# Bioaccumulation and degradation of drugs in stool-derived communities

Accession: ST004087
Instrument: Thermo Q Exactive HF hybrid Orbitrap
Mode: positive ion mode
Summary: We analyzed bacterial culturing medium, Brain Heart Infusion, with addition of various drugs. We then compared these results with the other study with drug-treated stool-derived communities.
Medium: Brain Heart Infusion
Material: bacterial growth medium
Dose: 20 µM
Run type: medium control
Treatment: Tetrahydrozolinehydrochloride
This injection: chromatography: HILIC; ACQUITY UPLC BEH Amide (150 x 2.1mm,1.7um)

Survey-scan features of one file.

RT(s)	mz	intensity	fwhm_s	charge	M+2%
157	283.1271	3.7e6	3	1	-
157	127.0504	2.8e6	2	-	-
157	385.2197	2.4e6	2	-	-
157	258.1450	2.3e6	2	-	-
157	578.2495	2.2e6	2	-	-
157	387.2716	2.2e6	2	-	-
157	401.2872	2.1e6	5	-	-
157	302.1712	2.0e6	3	-	-
157	407.2289	1.8e6	3	1	-
157	447.2446	9.7e5	3	-	-
157	366.1777	9.5e5	2	-	-
157	285.1446	9.2e5	4	-	-
157	594.3243	8.4e5	2	-	-
157	776.4260	6.2e5	2	2	-
157	314.1348	6.1e5	2	-	-
157	568.2727	5.8e5	2	-	-
157	288.1192	5.8e5	2	-	-
157	188.1049	5.0e5	2	-	-
157	417.1922	4.8e5	2	-	-
158	169.0973	4.4e6	3	-	-
158	312.1112	3.1e6	4	1	-
158	351.1765	2.7e6	4	1	-
158	247.1402	2.4e6	2	-	-
158	336.1588	1.5e6	3	-	-
158	506.2986	1.4e6	4	1	-
158	477.2195	1.1e6	2	-	-
158	409.1820	1.1e6	2	-	-
158	355.1977	1.0e6	2	-	-
158	632.3225	9.6e5	2	-	-
158	152.0707	9.6e5	2	-	-
158	408.1982	9.2e5	3	-	-
158	65.2855	9.0e5	3	-	-
158	256.1293	8.1e5	2	-	-
158	521.2819	7.9e5	2	-	-
158	520.2978	7.7e5	2	-	-
158	112.0998	6.9e5	4	-	-
158	65.2865	6.8e5	2	-	-
158	446.2613	5.5e5	5	-	-
158	148.0605	5.3e5	4	-	-
158	310.1398	5.1e5	5	-	-
158	576.2685	4.9e5	2	-	-
158	513.3035	4.7e5	2	-	-
158	663.3829	4.6e5	3	-	-
158	435.2718	4.6e5	5	-	-
158	376.1541	4.5e5	3	-	-
158	821.3857	4.3e5	3	-	-
158	459.2451	4.1e5	4	-	-
158	499.2878	4.0e5	6	-	-
158	122.0814	3.9e5	2	-	-
158	351.1656	3.7e5	2	-	-
158	290.1712	4.6e6	5	1	-
158	277.0855	4.1e6	2	1	-
158	303.1454	4.0e6	2	1	-
158	856.4415	3.8e6	3	1	16
158	578.2856	2.6e6	2	1	-
158	763.9140	2.0e6	3	2	-
158	761.4370	1.2e6	3	2	-
158	878.4231	7.2e5	2	-	-
158	265.1220	6.3e5	2	-	-
158	600.2671	5.4e5	2	-	-
158	329.1458	5.1e5	5	-	-
158	484.3246	5.0e5	7	-	-
158	253.1125	4.5e5	4	-	-
158	331.1614	4.3e5	3	-	-
158	294.1008	4.2e5	3	-	-
158	598.3218	4.1e5	2	-	-
158	272.1353	4.1e5	2	-	-
158	279.1375	4.6e6	4	-	-
158	280.0908	1.1e6	2	-	-
158	171.0765	8.8e5	3	-	-
158	476.2357	6.4e5	2	-	-
158	280.1297	6.0e5	2	-	-
158	535.2509	5.3e5	2	-	-
158	848.9298	5.1e5	2	2	-
158	228.0980	4.8e5	4	-	-
158	145.0972	4.6e5	2	-	-
159	282.1425	2.0e6	4	-	-
159	436.2166	1.6e6	6	-	-
159	433.1935	1.1e6	3	-	-
159	239.1503	9.8e5	4	-	-
159	341.1821	8.2e5	2	-	-
159	340.1981	6.4e5	3	-	-
159	241.0820	5.2e5	2	-	-
159	355.1611	4.3e5	2	-	-
159	171.1129	4.2e5	7	-	-
159	444.2094	4.1e5	4	-	-
159	204.0869	3.6e5	2	-	-
159	239.1027	4.2e6	4	1	-
159	237.0904	3.9e6	2	-	-
159	366.2138	3.4e6	3	1	-
159	130.0864	3.2e6	2	-	-
159	347.1564	2.4e6	2	-	-
159	337.6792	2.3e6	3	2	-
159	528.2658	2.1e6	2	-	-
159	504.2464	1.8e6	2	1	-
159	130.0500	1.7e6	6	-	-
159	310.1675	1.3e6	5	2	-
159	198.0736	1.2e6	2	-	-
159	194.1652	1.1e6	3	-	-
159	447.2275	9.9e5	3	-	-
159	74.9268	9.7e5	3	-	-
159	216.0982	8.9e5	2	-	-
159	445.2295	8.1e5	4	-	-
159	147.0765	7.9e5	3	-	-
159	435.2455	7.8e5	2	-	-
159	104.5818	7.5e5	4	-	-
159	126.0915	6.7e5	2	-	-
159	466.2071	6.7e5	3	-	-
159	403.2186	6.6e5	9	-	-
159	65.0394	6.5e5	3	-	-
159	272.1717	6.4e5	2	-	-
159	474.2563	6.4e5	11	-	-
159	519.3140	6.3e5	3	-	-
159	74.9282	5.4e5	3	-	-
159	315.1553	5.3e5	7	-	-
159	114.1028	5.1e5	4	-	-
159	65.0405	5.0e5	2	-	-
159	107.0612	4.8e5	2	-	-
159	402.2908	4.8e5	4	-	-
159	400.1982	4.6e5	2	-	-
159	465.2017	4.5e5	2	-	-
159	627.3698	4.5e5	2	-	-
159	557.2751	4.4e5	2	-	-
159	168.5850	4.1e5	2	-	-
159	416.2393	4.0e5	2	-	-
159	149.0235	3.9e5	9	-	-
160	112.0760	2.5e6	2	-	-
160	158.0813	2.0e6	2	-	-
160	391.2310	1.5e6	2	-	-
160	307.1611	1.1e6	2	-	-
160	350.1382	1.1e6	3	-	-
160	254.1864	8.1e5	2	-	-
160	234.1449	6.1e5	2	-	-
160	547.2512	6.0e5	2	-	-
160	265.0586	5.7e5	2	-	-
160	177.0886	5.7e5	2	-	-
160	129.0548	4.8e5	3	-	-
160	812.4536	4.7e5	2	-	-
160	350.1745	4.6e5	2	-	-
160	543.3151	4.4e5	3	-	-
160	331.1977	4.4e6	3	1	-
160	343.1978	2.5e6	12	-	-
160	619.3276	2.2e6	5	1	-
160	133.0739	2.0e6	2	-	-
160	264.1014	1.6e6	3	-	-
160	342.2139	8.8e5	2	-	-
160	114.0664	8.3e5	3	-	-
160	852.4978	7.8e5	3	-	-
160	131.0817	7.2e5	2	-	-
160	300.1667	6.6e5	2	-	-
160	433.2293	5.8e5	6	-	-
160	464.2148	5.7e5	2	-	-
160	500.2715	4.9e5	5	-	-
160	249.1339	4.6e5	6	-	-
160	293.1611	4.4e5	4	-	-
160	444.3181	3.7e5	6	-	-
160	359.2654	4.3e6	3	-	-
160	198.0874	4.2e6	2	-	-
160	415.2382	2.1e6	4	-	-
160	465.2825	1.8e6	2	-	-
160	366.1637	1.8e6	2	-	-
160	401.2031	1.7e6	3	-	-
160	458.2612	1.5e6	3	1	-
160	91.0524	1.5e6	2	-	-
160	400.2191	1.4e6	6	-	-
160	128.0708	1.3e6	9	-	-
160	374.1384	1.2e6	2	-	-
160	266.1864	1.0e6	2	-	-
160	475.2524	9.8e5	2	-	-
160	531.2778	9.7e5	2	-	-
160	275.1240	9.6e5	2	-	-
160	164.0918	8.5e5	4	-	-
160	201.1235	8.1e5	7	-	-
160	412.2191	6.8e5	2	-	-
160	590.3031	6.6e5	1	-	-
160	412.1832	6.4e5	2	-	-
160	254.1115	6.1e5	3	-	-
160	423.2354	6.1e5	2	-	-
160	407.2656	5.7e5	3	-	-
160	773.4305	5.4e5	2	-	-
160	687.3561	5.2e5	2	-	-
160	86.0443	4.9e5	2	-	-
160	110.0603	4.6e5	3	-	-
160	255.1452	4.6e5	2	-	-
160	81.0174	4.2e5	14	-	-
160	328.1386	4.0e5	2	-	-
161	373.2811	3.3e6	4	1	-
161	527.2466	2.9e6	2	-	-
161	281.1133	2.8e6	3	1	-
161	279.1011	2.4e6	2	1	-
161	157.0609	1.9e6	2	-	-
161	277.1396	1.7e6	5	-	-
161	562.2545	1.7e6	2	1	-
161	262.1287	1.6e6	4	-	-
161	230.1137	1.3e6	3	-	-
161	195.1130	1.2e6	2	-	-
161	325.1491	1.0e6	2	-	-
161	488.2721	9.3e5	3	-	-
161	340.1497	8.3e5	3	-	-
161	388.2076	5.5e5	5	-	-
